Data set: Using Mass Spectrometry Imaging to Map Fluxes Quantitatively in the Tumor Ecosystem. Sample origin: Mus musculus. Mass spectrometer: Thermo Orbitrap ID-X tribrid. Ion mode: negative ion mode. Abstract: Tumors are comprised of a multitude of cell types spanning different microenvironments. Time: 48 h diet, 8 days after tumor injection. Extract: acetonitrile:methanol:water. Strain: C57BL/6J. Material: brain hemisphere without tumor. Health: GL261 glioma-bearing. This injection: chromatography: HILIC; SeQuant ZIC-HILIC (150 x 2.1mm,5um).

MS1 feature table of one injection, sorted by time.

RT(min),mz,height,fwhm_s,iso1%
0.46,202.079,1.5e4,14,-
0.69,358.241,3.6e4,9,-
0.69,249.150,3.2e4,8,-
0.69,438.745,2.7e4,9,-
0.69,74.991,1.7e4,20,-
0.72,101.024,3.5e4,8,-
0.72,70.312,2.9e4,10,-
0.72,869.561,2.9e4,12,-
0.72,769.502,2.7e4,9,-
0.72,81.808,2.7e4,7,-
0.72,92.727,2.6e4,10,-
0.72,410.237,2.2e4,8,-
0.74,309.222,3.1e4,10,-
0.74,271.228,2.1e4,12,-
0.77,290.279,3.4e4,10,-
0.77,73.294,3.4e4,7,-
0.77,261.244,2.9e4,7,-
0.77,248.080,2.8e4,10,-
0.77,319.227,2.4e4,10,-
0.77,237.125,2.2e4,31,-
0.77,299.259,2.1e4,12,-
0.77,192.115,2.1e4,7,-
0.77,237.150,1.8e4,7,-
0.77,96.977,1.6e4,24,-
0.80,738.509,3.4e4,7,-
0.80,562.519,3.2e4,8,-
0.80,159.128,2.8e4,7,-
0.80,159.130,2.4e4,7,-
0.80,243.197,2.2e4,8,-
0.80,622.298,2.0e4,7,-
0.80,241.145,1.6e4,8,-
0.80,564.535,1.4e4,8,-
0.80,215.129,1.4e4,13,-
0.83,599.319,3.7e4,8,-
0.83,183.139,3.1e4,7,-
0.83,129.091,3.0e4,8,-
0.83,227.129,2.9e4,13,-
0.83,165.092,2.6e4,7,-
0.83,846.588,1.8e4,8,-
0.83,279.124,1.8e4,12,-
0.83,277.166,1.7e4,10,-
0.83,229.145,1.4e4,8,-
0.83,597.303,1.3e4,5,-
0.83,826.560,1.3e4,8,-
0.83,818.553,1.2e4,10,-
0.83,830.601,9.6e3,10,-
0.85,177.092,3.3e4,8,-
0.85,353.233,3.0e4,8,-
0.85,459.202,2.8e4,10,-
0.85,187.097,2.5e4,8,-
0.85,199.134,2.0e4,10,-
0.85,199.007,1.4e4,7,-
0.88,201.113,2.5e4,12,-
0.88,157.086,2.3e4,5,-
0.88,85.030,2.1e4,17,-
0.88,153.092,1.6e4,10,-
0.88,233.155,1.5e4,12,-
0.88,213.113,1.3e4,7,-
0.88,215.093,1.2e4,15,-
0.88,225.113,7.8e3,10,-
0.88,835.617,6.7e3,10,-
0.91,313.119,3.5e4,8,16
0.91,175.098,3.1e4,8,-
0.91,112.052,2.3e4,26,-
0.91,127.076,1.7e4,8,-
0.91,165.041,1.6e4,10,-
0.91,196.025,1.2e4,7,-
0.91,145.050,5.1e3,12,-
0.94,126.905,3.0e4,26,-
0.94,185.082,2.9e4,10,-
0.94,199.098,2.8e4,12,-
0.94,93.001,2.4e4,13,-
0.94,129.056,2.4e4,7,-
0.94,462.299,1.8e4,12,-
0.94,128.035,1.5e4,12,-
0.94,75.962,1.4e4,20,-
0.94,217.108,1.3e4,15,-
0.94,229.156,1.3e4,8,-
0.94,68.996,1.2e4,8,-
0.94,130.931,1.1e4,10,-
0.94,241.108,1.0e4,7,-
0.94,92.022,1.0e4,19,-
0.94,211.098,9.1e3,10,-
0.94,894.587,8.8e3,7,-
0.94,114.936,8.7e3,10,-
0.94,267.114,8.4e3,8,-
0.94,93.019,7.0e3,12,-
0.94,167.071,4.2e3,10,-
0.97,185.118,3.4e4,8,-
0.97,500.278,3.2e4,10,27
0.97,169.087,2.9e4,12,-
0.97,172.991,2.0e4,8,-
0.97,83.025,1.8e4,15,-
0.97,143.070,1.6e4,8,-
0.97,155.071,1.2e4,12,-
0.97,136.040,1.1e4,7,-
0.97,481.750,1.0e4,8,-
0.97,436.283,9.8e3,7,-
0.97,762.510,9.7e3,12,72
0.97,139.076,8.6e3,10,-
0.97,469.744,7.7e3,8,-
0.97,121.041,5.2e3,16,-
0.97,162.982,4.3e3,10,-
0.99,115.075,3.6e4,7,-
0.99,584.356,3.4e4,10,-
0.99,480.310,3.1e4,12,26
0.99,559.335,3.1e4,10,28
0.99,202.108,3.0e4,7,-
0.99,345.207,2.3e4,12,-
0.99,478.294,1.8e4,12,-
0.99,95.980,1.8e4,19,-
0.99,483.759,1.7e4,10,50
0.99,151.076,1.5e4,8,-
0.99,92.034,1.5e4,15,-
0.99,452.278,1.5e4,9,-
0.99,604.325,1.4e4,8,-
0.99,527.289,1.4e4,12,-
0.99,585.350,1.2e4,9,-
0.99,210.077,1.0e4,8,-
0.99,771.929,9.6e3,7,86
0.99,628.325,9.2e3,10,-
0.99,568.364,7.5e3,7,-
0.99,201.077,7.1e3,10,-
0.99,183.066,6.6e3,10,-
0.99,481.303,6.0e3,8,-
0.99,135.045,6.0e3,8,-
0.99,503.289,6.0e3,8,-
1.02,187.095,3.4e4,7,-
1.02,540.331,1.4e4,9,-
1.02,468.239,1.2e4,10,59
1.02,455.288,7.9e3,10,-
1.02,770.922,7.5e3,7,-
1.02,239.140,5.2e3,9,-
1.02,571.375,4.2e3,8,-
1.05,91.021,3.1e4,15,-
1.05,161.082,2.2e4,10,-
1.05,121.029,2.2e4,14,-
1.05,101.060,2.2e4,5,-
1.05,159.066,1.5e4,9,-
1.05,171.066,1.5e4,7,-
1.05,189.077,1.3e4,10,-
1.05,87.045,1.2e4,10,-
1.05,115.040,1.2e4,5,-
1.05,227.093,1.0e4,10,-
1.05,151.040,6.5e3,14,-
1.05,127.040,5.6e3,10,-
1.05,187.061,5.4e3,7,-
1.05,213.077,4.9e3,7,-
1.05,245.103,4.8e3,12,-
1.05,116.072,3.5e3,10,-
1.05,179.057,3.1e3,10,-
1.08,85.029,3.3e4,5,-
1.08,123.902,1.9e4,9,-
1.08,117.054,1.7e4,9,-
1.08,203.093,1.7e4,14,-
1.08,130.051,1.5e4,5,-
1.08,134.047,1.4e4,9,-
1.08,73.029,1.4e4,10,-
1.08,188.093,1.2e4,7,-
1.08,99.009,1.1e4,5,-
1.08,125.024,1.0e4,15,-
1.08,142.051,8.3e3,12,-
1.08,157.051,5.7e3,9,-
1.08,155.002,5.5e3,14,-
1.08,125.899,5.0e3,18,-
1.08,116.934,4.5e3,13,-
1.08,80.965,3.7e3,10,-
1.11,78.959,3.0e4,9,-
1.11,91.030,1.6e4,9,-
1.11,166.018,1.0e4,5,-
1.11,96.970,8.4e3,11,-
1.11,169.098,7.8e3,14,-
1.11,168.024,4.3e3,7,-
1.11,123.021,3.2e3,5,-
1.14,187.042,1.8e4,6,-
1.14,194.906,1.6e4,7,-
1.14,190.052,9.4e3,7,-
1.14,188.045,6.7e3,6,-
1.14,189.049,6.2e3,6,-
1.14,129.039,4.3e3,7,-
1.14,133.052,4.1e3,7,-
1.14,188.076,3.5e3,7,-
1.14,130.042,3.4e3,7,-
1.14,186.045,3.3e3,6,-
1.14,190.082,3.0e3,7,-
1.14,170.997,2.9e3,19,-
1.14,807.588,2.8e3,15,-
1.14,132.049,2.4e3,9,-
1.17,189.079,3.6e3,7,-
1.17,131.045,3.1e3,9,-
1.17,270.975,2.3e3,22,-
1.17,256.086,2.2e3,9,-
1.17,135.030,1.7e3,15,-
1.20,95.980,2.2e4,11,-
1.20,172.958,1.0e4,22,-
1.20,154.947,9.8e3,22,-
1.20,117.928,5.5e3,16,-
1.20,235.954,4.5e3,21,-
1.20,845.565,3.2e3,19,-
1.20,773.533,2.8e3,17,-
1.20,888.555,2.1e3,19,-
1.20,886.557,1.9e3,17,-
1.20,89.941,1.7e3,11,-
1.23,157.051,3.4e4,11,-
1.23,157.123,3.0e4,23,-
1.23,121.041,2.3e4,7,-
1.23,836.539,7.3e3,18,-
1.23,77.970,5.7e3,7,-
1.23,89.027,3.7e3,9,-
1.23,722.515,3.7e3,21,-
1.23,89.028,2.5e3,11,-
1.23,272.883,2.1e3,24,-
1.23,144.975,1.7e3,17,-
1.26,774.544,1.2e4,26,-
1.26,866.557,5.4e3,30,64
1.26,843.560,4.7e3,19,-
1.26,748.527,4.5e3,37,59
1.26,805.577,4.3e3,19,64
1.26,868.569,3.0e3,22,-
1.26,826.562,2.1e3,13,74
1.26,283.257,1.9e3,9,-
1.26,873.598,1.8e3,19,-
1.29,76.012,1.7e4,21,-
1.29,848.602,7.5e3,26,-
1.29,77.013,5.8e3,23,-
1.29,870.585,5.4e3,22,-
1.29,751.546,3.0e3,26,-
1.29,894.586,2.6e3,30,60
1.29,850.607,1.7e3,13,51
1.33,766.539,1.3e4,22,52
1.33,823.583,8.3e3,36,42
1.33,796.564,2.1e3,30,-
1.33,728.561,1.9e3,13,-
1.33,744.555,1.7e3,9,-
1.36,78.967,5.1e3,13,-
1.36,195.906,3.6e3,26,-
1.36,122.044,2.3e3,11,-
1.36,788.521,1.7e3,13,-
1.39,108.996,3.4e4,13,-
1.39,129.019,2.6e4,11,5
1.39,71.014,4.8e3,11,-
1.39,885.553,3.3e3,32,-
1.39,835.622,2.7e3,17,-
1.39,847.592,1.9e3,22,-
1.42,99.926,1.3e4,26,-
1.42,77.970,7.0e3,13,-
1.42,79.030,5.8e3,9,-
1.42,870.590,4.4e3,23,57
1.42,869.571,1.8e3,26,-
1.45,115.002,6.8e3,9,-
1.45,109.041,5.0e3,19,-
1.45,134.894,4.3e3,31,-
1.45,98.025,3.9e3,35,-
1.45,728.556,1.9e3,39,-
1.48,75.962,1.2e4,50,-
1.51,79.030,9.2e3,28,-
1.51,71.014,8.2e3,9,-
1.51,117.929,7.0e3,19,-
1.51,92.022,6.7e3,9,-
1.51,100.933,4.0e3,9,-
1.51,132.929,1.7e3,8,-
1.54,130.944,5.8e3,8,-
1.54,843.562,3.0e3,21,-
1.54,138.020,2.4e3,35,-
1.54,832.613,2.3e3,24,-
1.54,845.569,2.0e3,19,-
1.58,76.969,3.4e4,26,-
1.58,93.001,2.5e4,11,-
1.58,95.980,2.3e4,43,-
1.58,834.532,1.8e4,21,48
1.58,96.977,1.5e4,48,-
1.58,112.984,7.8e3,13,-
1.58,93.000,4.4e3,9,-
1.58,255.229,2.6e3,9,-
1.58,793.550,2.4e3,22,-
1.58,798.647,1.7e3,17,-
1.61,91.021,3.0e4,15,11
1.61,117.928,2.3e4,6,7
1.61,194.906,1.3e4,15,-
1.61,100.934,8.7e3,8,-
1.61,130.944,8.5e3,6,-
1.61,848.606,6.8e3,21,44
1.61,98.025,3.8e3,15,-
1.61,726.547,2.7e3,19,-
1.61,834.620,2.2e3,24,-
1.61,663.568,2.1e3,11,-
1.61,700.532,2.1e3,28,-
1.61,143.071,1.8e3,8,-
1.61,831.606,1.7e3,32,-
1.64,820.574,3.2e4,21,43
1.64,794.558,1.6e4,17,44
1.64,117.056,9.8e3,19,-
1.64,774.544,8.7e3,13,-
1.64,791.546,7.2e3,21,-
1.64,77.970,6.4e3,9,-
1.64,134.047,6.2e3,11,16
1.64,747.519,3.8e3,24,-
1.64,160.044,2.9e3,13,-
1.64,525.281,2.3e3,19,-
1.64,185.082,2.3e3,8,-
1.64,585.362,2.2e3,17,-
1.64,744.556,1.8e3,15,-
1.67,766.541,1.2e4,19,43
1.67,114.934,1.2e4,9,-
1.67,151.040,9.4e3,9,-
1.67,791.595,8.3e3,19,-
1.67,123.902,7.8e3,9,-
1.67,114.936,6.8e3,9,-
1.67,198.954,6.5e3,34,-
1.67,750.547,6.4e3,18,37
1.67,172.958,5.5e3,17,-
1.67,100.926,5.5e3,11,-
1.67,772.530,4.2e3,15,38
1.67,88.012,3.7e3,9,-
1.67,276.932,3.5e3,24,-
1.67,95.025,3.3e3,37,-
1.67,87.004,2.9e3,17,-
1.67,68.996,2.8e3,17,-
1.67,763.515,2.8e3,11,-
1.67,233.013,2.7e3,13,-
1.67,125.900,2.4e3,11,-
1.67,96.970,2.1e3,9,-
1.67,248.080,1.9e3,33,-
1.67,728.563,1.9e3,13,-
1.67,602.330,1.8e3,15,-
1.67,149.047,1.7e3,33,-
1.73,118.927,6.2e3,15,-
1.73,112.050,3.4e3,24,-
1.76,112.052,3.0e4,32,5
1.76,524.278,1.0e4,20,-
1.76,584.355,8.4e3,15,36
1.76,582.341,8.0e3,17,-
1.76,823.586,5.3e3,7,-
1.76,774.548,5.1e3,11,79
1.76,462.300,4.5e3,15,-
1.76,791.536,4.0e3,7,-
1.76,792.549,3.6e3,7,-
1.76,464.315,3.5e3,15,43
1.76,767.546,3.4e3,13,-
1.76,105.936,3.3e3,15,-
1.76,93.009,3.3e3,32,-
1.76,87.004,3.2e3,9,-
1.76,96.970,2.8e3,16,-
1.76,501.282,2.6e3,13,-
1.76,527.288,2.5e3,17,-
1.76,792.599,2.5e3,7,-
1.76,568.268,2.2e3,11,-
1.76,483.320,2.1e3,9,-
1.76,604.325,1.8e3,13,-
1.76,597.306,1.7e3,13,-
1.76,242.176,1.7e3,30,-
1.80,117.929,3.4e4,11,-
1.80,480.310,2.4e4,9,18
1.80,834.522,1.3e4,11,-
1.80,151.040,1.3e4,7,7
1.80,114.934,1.3e4,17,-
1.80,559.335,1.1e4,9,34
1.80,452.279,1.1e4,7,31
1.80,114.936,1.1e4,9,-
1.80,128.035,9.1e3,26,-
1.80,288.779,8.4e3,7,-
1.80,190.054,6.6e3,6,-
1.80,766.532,6.6e3,7,-
1.80,311.169,5.6e3,17,-
1.80,795.552,5.6e3,7,-
1.80,116.934,5.4e3,13,-
1.80,436.284,5.3e3,7,-
1.80,145.014,4.7e3,17,-
1.80,325.184,4.5e3,15,-
1.80,239.140,4.3e3,22,-
1.80,159.066,4.1e3,20,-
1.80,455.289,3.6e3,6,-
1.80,80.965,3.4e3,19,-
1.80,157.051,3.4e3,9,-
1.80,125.900,3.1e3,9,-
1.80,241.996,3.0e3,6,-
1.80,663.570,3.0e3,13,-
1.80,162.982,2.8e3,17,-
1.80,189.077,2.6e3,7,-
1.80,568.363,2.4e3,6,-
1.80,571.291,2.2e3,7,-
1.80,751.542,2.2e3,13,-
1.80,540.331,2.1e3,6,-
1.80,339.200,2.0e3,22,-
1.80,90.010,2.0e3,22,-
1.80,297.153,1.9e3,17,-
1.80,165.019,1.7e3,13,-
1.80,566.360,1.7e3,7,-
1.83,147.066,1.1e4,13,-
1.83,123.902,9.7e3,11,-
1.83,469.102,6.7e3,7,-
1.83,88.012,6.1e3,7,-
1.83,111.008,5.0e3,9,-
1.83,145.051,4.4e3,9,-
1.83,123.045,2.6e3,11,-
1.83,203.092,2.1e3,13,-
1.83,175.061,2.0e3,22,-
1.83,158.082,2.0e3,5,-
1.83,133.050,1.8e3,13,-
1.86,99.009,3.5e4,5,-
